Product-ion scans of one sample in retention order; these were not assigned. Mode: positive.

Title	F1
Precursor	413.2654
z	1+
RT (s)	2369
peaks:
369.6664	8
301.1405	100
273.8813	8
200.8085	8
200.2525	29
180.8521	10
136.1402	8
130.0407	9
130.0357	8
129.9991	10
END

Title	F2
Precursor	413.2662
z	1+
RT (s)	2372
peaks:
301.1405	100
291.7169	6
264.9453	6
200.2521	22
198.1375	6
186.8111	6
129.9846	7
123.0892	7
101.9939	6
101.0654	6
END

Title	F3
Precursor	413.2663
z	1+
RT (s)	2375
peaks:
388.1225	6
301.1404	100
242.0229	7
200.2538	23
150.1960	8
150.1795	7
150.1642	7
150.1544	6
130.0284	9
129.9765	7
END

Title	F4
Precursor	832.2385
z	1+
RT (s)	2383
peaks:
601.2135	7
600.9474	6
600.9070	5
503.1064	10
429.0877	13
415.0356	6
355.0693	100
341.0173	6
281.0506	18
266.9987	14
END

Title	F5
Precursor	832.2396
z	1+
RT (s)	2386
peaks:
601.0622	6
600.9712	7
600.9471	7
600.8714	9
503.1060	11
429.0878	11
355.0692	100
341.0173	6
281.0506	20
266.9985	12
END

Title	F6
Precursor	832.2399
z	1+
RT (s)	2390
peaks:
601.2604	13
601.2229	23
601.1723	15
601.1469	21
601.1057	20
600.9937	14
600.9736	15
503.1067	13
355.0692	100
281.0505	16
END

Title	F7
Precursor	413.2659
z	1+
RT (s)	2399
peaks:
364.6517	6
301.1405	100
299.6895	6
245.0372	6
242.0243	7
200.2551	24
200.1738	7
130.0159	7
129.9936	6
115.8382	6
END

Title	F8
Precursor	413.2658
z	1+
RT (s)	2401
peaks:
385.3966	5
324.7803	6
319.8804	6
301.1405	100
200.2543	24
200.1726	6
136.1401	6
130.0304	8
130.0145	5
129.9911	5
END

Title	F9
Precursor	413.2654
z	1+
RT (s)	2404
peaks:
406.4657	6
301.1408	100
300.7011	6
242.0238	7
200.2570	18
200.2531	15
136.1385	7
130.0404	7
130.0235	9
130.0195	7
END

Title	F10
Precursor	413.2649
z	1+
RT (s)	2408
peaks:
325.8587	5
304.9423	6
301.1406	100
242.0247	6
200.2524	24
181.1301	6
130.0434	6
130.0264	5
130.0223	6
130.0080	6
END

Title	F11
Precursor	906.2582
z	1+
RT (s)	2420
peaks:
601.2242	9
601.1761	16
601.1339	32
601.0860	11
601.0595	9
601.0418	8
429.0880	100
355.0694	52
341.0174	51
324.9860	14
END

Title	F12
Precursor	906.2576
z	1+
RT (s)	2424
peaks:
601.2468	17
601.1240	10
601.0718	11
600.9944	7
429.0879	100
359.0279	7
355.0692	47
341.0172	46
324.9859	15
281.0505	7
END

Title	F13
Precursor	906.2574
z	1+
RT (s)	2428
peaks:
601.1111	13
601.0464	15
600.9410	21
600.9102	18
600.8638	18
600.8416	17
429.0880	100
355.0694	44
341.0172	44
324.9861	17
END

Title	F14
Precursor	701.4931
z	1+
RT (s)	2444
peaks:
633.5056	100
601.2597	14
601.2197	9
601.1991	10
601.1789	23
601.1491	24
601.1300	31
601.0962	51
601.0591	15
601.0110	14
END

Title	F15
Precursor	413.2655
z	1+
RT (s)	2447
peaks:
301.1404	100
242.0238	5
196.8172	5
178.8243	5
141.0845	5
130.8242	5
130.0308	7
130.0279	7
130.0189	6
129.9843	5
END

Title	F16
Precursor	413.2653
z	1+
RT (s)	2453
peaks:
380.2576	4
356.0640	4
301.1407	100
286.3264	4
242.0245	7
233.1982	4
189.0154	10
177.8141	4
130.0567	5
130.0256	4
END

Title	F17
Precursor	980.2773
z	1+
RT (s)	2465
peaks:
601.1237	53
601.0927	64
601.0545	27
601.0184	29
600.9700	45
503.1065	56
429.0880	100
355.0695	41
341.0176	59
281.0508	49
END

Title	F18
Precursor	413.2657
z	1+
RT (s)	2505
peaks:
301.1407	100
254.1396	6
188.1570	6
146.1156	6
130.0535	7
130.0346	6
130.0201	6
130.0156	6
123.8774	6
101.0209	6
END

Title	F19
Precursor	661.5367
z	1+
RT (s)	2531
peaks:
601.1636	27
601.1240	37
601.0945	33
601.0610	62
601.0344	33
573.4847	95
551.5026	43
461.3596	100
433.3286	28
405.2971	82
END

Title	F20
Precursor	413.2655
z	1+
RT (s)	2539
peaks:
301.1407	100
208.9736	5
194.8486	5
185.2029	4
151.1637	5
143.9864	4
130.0562	5
130.0435	6
130.0318	7
130.0188	5
END

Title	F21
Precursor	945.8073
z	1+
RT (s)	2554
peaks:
661.5363	69
645.5417	100
601.6310	13
601.5212	30
601.4747	28
601.4547	33
601.4243	26
601.3855	17
601.3096	20
601.2471	21
END

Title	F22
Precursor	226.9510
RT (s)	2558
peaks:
209.1280	12
177.8161	4
158.9639	100
130.0616	4
130.0473	4
130.0417	4
130.0361	4
130.0330	5
130.0281	5
90.9764	35
END

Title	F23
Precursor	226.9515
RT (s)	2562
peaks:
212.1922	4
209.1282	13
177.8169	5
158.9639	100
130.0380	4
130.0325	4
130.0009	4
92.9696	4
90.9764	30
79.9851	4
END

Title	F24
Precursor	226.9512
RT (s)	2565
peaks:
209.1281	16
158.9637	100
140.1105	4
136.1409	4
130.0417	6
130.0259	5
130.0133	4
129.9937	4
113.8480	4
90.9763	38
END

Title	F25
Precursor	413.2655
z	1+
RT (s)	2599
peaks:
368.7513	5
301.1406	100
274.7776	5
242.0259	7
200.1501	5
198.1395	6
177.8145	7
146.8098	5
130.0371	7
130.0117	6
END

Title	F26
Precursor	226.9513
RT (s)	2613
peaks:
209.1281	9
185.1110	3
164.1434	4
158.9639	100
136.1418	3
130.0985	3
130.0342	4
130.0219	6
130.0125	5
90.9764	38
END

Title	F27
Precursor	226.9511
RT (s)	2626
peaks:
215.2247	4
209.1278	12
179.7883	4
158.9636	100
151.8453	4
130.0685	4
130.0394	6
130.0289	5
130.0163	4
90.9762	44
END

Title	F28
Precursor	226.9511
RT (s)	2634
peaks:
209.1282	6
200.1944	5
158.9637	100
142.8197	4
136.1403	4
130.0367	5
130.0205	6
130.0081	5
129.9802	5
90.9763	41
END

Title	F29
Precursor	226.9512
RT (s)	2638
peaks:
223.0444	5
209.1280	13
200.1970	5
158.9637	100
154.9842	4
130.0336	4
130.0228	6
130.0166	6
130.0117	4
90.9763	46
END

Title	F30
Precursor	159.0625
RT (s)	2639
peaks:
146.0501	7
130.8872	7
130.0525	7
130.0397	12
129.9839	8
127.0363	49
113.0309	7
90.9764	100
78.8917	7
72.0080	7
END

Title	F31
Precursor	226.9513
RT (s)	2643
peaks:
209.1279	9
191.0496	5
158.9637	100
150.9675	5
131.0927	5
130.0208	5
130.0178	5
130.0038	5
106.8968	5
90.9763	44
END

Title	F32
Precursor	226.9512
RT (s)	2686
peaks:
209.1284	6
159.1224	4
158.9638	100
148.0481	5
130.0410	5
130.0329	5
130.0193	7
130.0107	5
129.9851	5
90.9763	36
END

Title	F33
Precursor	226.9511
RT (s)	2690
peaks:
213.8522	4
209.1278	5
158.9637	100
132.0219	4
130.1164	4
130.0251	5
130.0230	5
130.0072	4
101.0382	4
90.9763	37
END

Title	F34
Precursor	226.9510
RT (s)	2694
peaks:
224.7944	4
209.1282	9
200.2035	4
158.9637	100
130.0394	4
130.0353	5
130.0121	6
130.0060	4
90.9763	43
72.0079	4
END

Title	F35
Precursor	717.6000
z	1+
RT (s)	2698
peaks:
601.3289	37
601.2944	59
601.2195	25
601.1938	25
601.1571	31
601.1303	26
517.4222	100
495.4407	23
489.3908	79
461.3597	29
END

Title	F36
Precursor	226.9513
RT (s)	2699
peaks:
198.2341	4
169.2099	3
158.9637	100
147.0595	3
134.0530	3
130.0257	4
130.0087	4
129.9893	3
129.9628	4
90.9762	37
END

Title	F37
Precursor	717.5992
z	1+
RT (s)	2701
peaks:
601.4169	22
601.3846	23
601.3519	29
601.3200	35
601.1911	28
517.4219	100
495.4398	29
489.3908	87
467.4091	21
461.3596	39
END

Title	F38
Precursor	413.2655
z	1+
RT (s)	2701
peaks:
301.1408	100
242.0275	7
230.7698	6
164.8774	7
136.1408	7
130.0406	7
130.0277	6
130.0111	6
130.0076	8
130.0014	7
END

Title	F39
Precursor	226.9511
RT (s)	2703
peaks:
209.1282	12
209.0629	4
202.9997	4
158.9638	100
155.9300	4
130.0605	5
130.0008	4
100.0094	4
90.9764	40
72.0085	4
END

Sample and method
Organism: Streptomyces tendae
Acquired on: LTQ Orbitrap XL
This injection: strain: VITAKN; material: culture supernatant extract; method: LTQ Orbitrap XL; extract: ethyl acetate; genome: PRJNA600621; medium: AM3 medium with 3% sea salt
Project: Streptomyces tendae VITAKN with quorum sensing inhibitory activity
Tags: Streptomyces tendae VITAKN
